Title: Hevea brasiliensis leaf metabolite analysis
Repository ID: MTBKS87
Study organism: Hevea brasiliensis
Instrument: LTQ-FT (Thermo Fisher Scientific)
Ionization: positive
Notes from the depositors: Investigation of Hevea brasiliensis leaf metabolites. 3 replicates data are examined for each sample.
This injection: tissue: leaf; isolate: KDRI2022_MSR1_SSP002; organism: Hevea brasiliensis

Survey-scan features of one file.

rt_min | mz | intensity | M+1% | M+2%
11.63 | 470.357 | 3.8e3 | - | -
11.66 | 379.039 | 1.7e4 | - | -
11.66 | 271.188 | 1.2e4 | - | -
11.66 | 1123.647 | 5.2e3 | - | -
11.66 | 305.135 | 4.3e3 | - | -
11.66 | 405.459 | 4.2e3 | - | -
11.66 | 551.352 | 3.3e3 | - | -
11.66 | 405.447 | 3.3e3 | - | -
11.66 | 324.207 | 3.2e3 | - | -
11.69 | 817.990 | 3.6e3 | - | -
11.71 | 271.189 | 9.4e3 | - | -
11.74 | 249.207 | 4.3e3 | - | -
11.74 | 570.827 | 3.6e3 | - | -
11.77 | 305.142 | 4.2e3 | - | -
11.80 | 236.184 | 5.7e3 | - | -
11.83 | 631.263 | 8.9e3 | - | -
11.83 | 304.634 | 6.7e3 | - | -
11.83 | 405.196 | 4.2e3 | - | -
11.83 | 610.212 | 4.1e3 | 22 | -
11.88 | 309.004 | 4.9e3 | - | -
11.88 | 208.039 | 3.0e3 | - | -
11.91 | 843.456 | 6.5e3 | 51 | -
11.99 | 413.266 | 3.0e3 | - | -
12.10 | 304.641 | 8.8e3 | - | -
12.10 | 249.206 | 7.2e3 | - | -
12.12 | 377.042 | 2.0e4 | - | -
12.12 | 379.039 | 1.4e4 | - | -
12.12 | 382.029 | 4.4e3 | - | -
12.12 | 812.421 | 3.5e3 | - | -
12.23 | 553.262 | 1.1e4 | - | -
12.23 | 822.410 | 5.3e3 | - | -
12.23 | 470.357 | 4.7e3 | - | -
12.23 | 405.196 | 4.2e3 | - | -
12.26 | 379.039 | 1.6e4 | - | -
12.26 | 304.634 | 7.5e3 | 39 | -
12.26 | 540.947 | 5.0e3 | 63 | -
12.26 | 309.004 | 4.9e3 | - | -
12.26 | 405.208 | 4.7e3 | 33 | -
12.26 | 266.233 | 4.6e3 | - | -
12.26 | 570.325 | 4.6e3 | - | -
12.26 | 553.930 | 4.3e3 | - | -
12.26 | 811.904 | 4.2e3 | - | -
12.26 | 405.459 | 4.1e3 | - | -
12.26 | 832.398 | 3.1e3 | - | -
12.26 | 208.039 | 3.0e3 | - | -
12.29 | 818.915 | 2.8e3 | - | -
12.29 | 261.095 | 2.7e3 | - | -
12.34 | 236.185 | 5.9e3 | - | -
12.37 | 491.336 | 6.9e3 | - | -
12.37 | 405.208 | 4.4e3 | 38 | -
12.37 | 405.447 | 3.6e3 | - | -
12.39 | 696.235 | 5.1e3 | - | -
12.39 | 599.113 | 4.5e3 | - | -
12.39 | 405.458 | 4.1e3 | - | -
12.39 | 208.039 | 3.3e3 | - | -
12.39 | 532.168 | 3.2e3 | - | -
12.42 | 271.188 | 1.4e4 | - | -
12.42 | 377.032 | 5.5e3 | - | -
12.42 | 305.136 | 4.5e3 | - | -
12.42 | 559.125 | 3.8e3 | - | -
12.42 | 537.124 | 3.4e3 | - | -
12.42 | 415.449 | 3.4e3 | - | -
12.42 | 324.207 | 3.2e3 | - | -
12.42 | 641.271 | 2.7e3 | - | -
12.53 | 821.909 | 1.0e4 | - | -
12.53 | 391.284 | 2.7e3 | - | -
12.55 | 843.456 | 8.0e3 | 46 | -
12.58 | 249.206 | 5.5e3 | - | -
12.61 | 304.634 | 6.7e3 | - | -
12.61 | 843.439 | 3.6e3 | - | -
12.63 | 304.641 | 8.3e3 | - | -
12.63 | 1123.648 | 5.5e3 | 76 | -
12.63 | 532.180 | 3.2e3 | - | -
12.63 | 415.198 | 2.8e3 | - | -
12.68 | 539.159 | 5.8e3 | 31 | -
12.68 | 534.203 | 5.6e3 | - | -
12.68 | 405.459 | 3.5e3 | - | -
12.71 | 377.042 | 2.0e4 | - | -
12.71 | 381.036 | 6.1e3 | - | -
12.71 | 311.001 | 4.6e3 | - | -
12.74 | 553.596 | 9.4e3 | - | -
12.74 | 709.180 | 5.7e3 | - | -
12.74 | 704.225 | 4.3e3 | - | -
12.82 | 405.459 | 3.5e3 | - | -
12.84 | 249.206 | 7.6e3 | - | -
12.84 | 1123.648 | 5.7e3 | - | -
12.84 | 208.039 | 3.7e3 | - | -
12.84 | 213.018 | 2.7e3 | - | -
12.92 | 469.354 | 1.6e4 | - | -
12.92 | 304.641 | 8.3e3 | 58 | -
12.92 | 304.634 | 7.1e3 | 57 | -
12.92 | 309.004 | 4.6e3 | - | -
12.92 | 570.827 | 4.1e3 | - | -
12.92 | 553.930 | 4.1e3 | - | -
12.92 | 382.029 | 4.1e3 | - | -
12.92 | 405.196 | 4.1e3 | - | -
12.92 | 405.459 | 3.8e3 | - | -
12.92 | 561.840 | 3.1e3 | - | -
12.92 | 405.447 | 2.8e3 | - | -
12.95 | 540.613 | 8.3e3 | - | -
12.95 | 311.001 | 3.8e3 | - | -
13.00 | 821.391 | 2.8e3 | - | -
13.03 | 271.188 | 1.2e4 | - | -
13.03 | 574.225 | 2.9e3 | - | -
13.05 | 311.001 | 4.4e3 | - | -
13.08 | 379.038 | 1.2e4 | 16 | 53
13.08 | 470.357 | 5.4e3 | - | -
13.08 | 405.208 | 4.2e3 | - | -
13.08 | 311.992 | 3.0e3 | - | -
13.11 | 348.111 | 1.1e4 | - | -
13.19 | 307.994 | 1.0e4 | - | -
13.19 | 373.146 | 6.3e3 | - | -
13.19 | 818.984 | 5.0e3 | - | -
13.19 | 677.270 | 2.7e3 | - | -
13.22 | 379.039 | 1.5e4 | - | -
13.22 | 671.202 | 8.0e3 | - | -
13.22 | 666.246 | 5.7e3 | - | -
13.24 | 814.989 | 8.3e3 | 43 | 101
13.24 | 304.634 | 5.9e3 | 53 | -
13.24 | 470.357 | 4.2e3 | - | -
13.24 | 812.993 | 3.5e3 | - | -
13.27 | 377.042 | 2.0e4 | - | -
13.27 | 373.147 | 9.4e3 | - | -
13.27 | 309.004 | 4.3e3 | - | -
13.27 | 311.001 | 3.7e3 | - | -
13.30 | 540.947 | 5.4e3 | - | -
13.30 | 570.325 | 4.2e3 | - | -
13.33 | 399.116 | 1.0e4 | - | -
13.33 | 461.097 | 9.1e3 | - | -
13.33 | 467.114 | 5.2e3 | - | -
13.36 | 399.123 | 6.6e3 | - | -
13.36 | 394.160 | 5.1e3 | - | -
13.36 | 394.168 | 4.0e3 | - | -
13.36 | 333.116 | 3.1e3 | - | -
13.36 | 529.084 | 2.9e3 | - | -
13.41 | 491.336 | 7.4e3 | - | -
13.41 | 405.447 | 2.9e3 | - | -
13.44 | 304.641 | 7.7e3 | - | -
13.44 | 1123.648 | 6.2e3 | 60 | -
13.47 | 432.147 | 6.1e3 | - | -
13.47 | 289.089 | 5.2e3 | - | -
13.47 | 311.001 | 4.5e3 | - | -
13.47 | 485.022 | 4.2e3 | - | -
13.47 | 405.459 | 3.8e3 | - | -
13.50 | 687.139 | 1.8e4 | 29 | -
13.50 | 355.055 | 1.5e4 | 11 | -
13.50 | 355.061 | 9.5e3 | - | -
13.50 | 350.100 | 7.5e3 | - | -
13.50 | 427.192 | 7.5e3 | - | -
13.50 | 621.164 | 6.2e3 | - | -
13.50 | 350.105 | 6.2e3 | - | -
13.56 | 309.004 | 3.3e3 | - | -
13.69 | 415.449 | 3.5e3 | - | -
13.72 | 815.993 | 4.0e3 | - | -
13.72 | 822.910 | 3.0e3 | - | -
13.72 | 541.281 | 2.9e3 | - | -
13.75 | 271.188 | 1.2e4 | 20 | -
13.75 | 405.196 | 3.9e3 | - | -
13.75 | 811.902 | 3.5e3 | - | -
13.75 | 832.398 | 3.2e3 | 88 | -
13.78 | 236.184 | 8.4e3 | - | -
13.78 | 405.208 | 4.7e3 | - | -
13.78 | 208.039 | 3.8e3 | - | -
13.84 | 469.354 | 1.5e4 | 34 | -
13.84 | 271.188 | 1.1e4 | - | -
13.84 | 540.947 | 6.5e3 | - | -
13.87 | 379.039 | 1.7e4 | - | -
13.87 | 304.641 | 9.3e3 | 60 | -
13.87 | 275.110 | 7.5e3 | - | -
13.87 | 304.634 | 7.1e3 | - | -
13.87 | 305.136 | 4.6e3 | - | -
13.87 | 608.268 | 4.2e3 | - | -
13.87 | 405.459 | 4.0e3 | - | -
13.87 | 377.032 | 3.8e3 | - | -
13.87 | 391.285 | 3.4e3 | - | -
13.87 | 405.447 | 3.4e3 | - | -
13.87 | 203.096 | 2.7e3 | - | -
13.93 | 309.004 | 3.9e3 | - | -
13.99 | 271.188 | 1.3e4 | - | -
13.99 | 335.131 | 8.3e3 | - | -
13.99 | 405.196 | 3.5e3 | - | -
13.99 | 821.391 | 2.7e3 | - | -
14.08 | 382.029 | 4.5e3 | - | -
14.08 | 812.421 | 3.4e3 | - | -
14.11 | 249.206 | 6.3e3 | - | -
14.14 | 379.039 | 1.6e4 | 10 | 41
14.14 | 816.987 | 8.6e3 | - | -
14.14 | 309.004 | 4.9e3 | - | -
14.14 | 812.992 | 3.3e3 | - | -
14.14 | 391.284 | 2.9e3 | - | -
14.17 | 469.354 | 1.4e4 | 38 | -
14.17 | 311.995 | 1.2e4 | - | -
14.17 | 553.261 | 9.2e3 | - | -
14.17 | 481.106 | 8.0e3 | - | -
14.17 | 405.447 | 3.6e3 | - | -
14.17 | 541.282 | 3.2e3 | - | -
14.20 | 553.930 | 4.2e3 | - | -
14.20 | 415.448 | 4.0e3 | - | -
14.22 | 551.352 | 2.8e3 | - | -
14.25 | 429.137 | 9.5e3 | - | -
